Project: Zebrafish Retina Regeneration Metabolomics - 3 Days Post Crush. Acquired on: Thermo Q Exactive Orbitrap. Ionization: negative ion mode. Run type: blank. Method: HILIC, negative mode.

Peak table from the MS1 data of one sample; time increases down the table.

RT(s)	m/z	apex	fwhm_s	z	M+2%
8	159.935	4.8e4	113	-	-
8	272.933	4.1e4	8	-	-
10	147.029	1.6e5	8	-	-
10	201.113	4.2e4	4	-	-
10	301.073	3.9e4	12	-	-
10	207.946	3.7e4	8	-	-
11	145.061	6.5e4	10	-	-
11	135.030	5.5e4	12	-	-
11	215.877	4.1e4	9	-	-
11	201.077	3.2e4	8	-	-
12	136.862	5.8e4	37	-	-
12	107.044	5.4e4	12	-	-
12	374.895	5.3e4	59	-	-
12	264.161	4.7e4	53	-	-
12	228.205	4.3e4	12	-	-
12	372.973	4.3e4	19	-	-
12	210.842	4.2e4	19	-	-
12	176.083	4.1e4	18	-	-
12	211.000	4.0e4	8	-	-
14	138.875	8.7e4	48	-	-
14	235.122	6.0e4	37	-	-
14	316.891	5.6e4	12	-	-
14	190.859	5.6e4	10	-	-
14	135.030	4.5e4	13	-	-
14	183.102	4.3e4	37	-	-
14	158.919	4.1e4	8	-	-
15	147.029	1.9e5	25	-	-
15	226.109	4.8e4	19	-	-
15	293.892	4.7e4	42	-	-
15	101.923	3.7e4	9	-	-
15	115.020	3.6e4	9	-	-
16	217.036	3.3e4	25	-	-
17	141.020	7.7e4	8	-	-
17	204.925	4.1e4	6	-	-
17	170.082	3.6e4	8	-	-
17	234.843	2.8e4	6	-	-
18	113.035	4.3e4	22	-	-
19	158.911	5.2e4	25	-	-
19	215.129	3.3e4	5	-	-
19	251.149	3.2e4	10	-	-
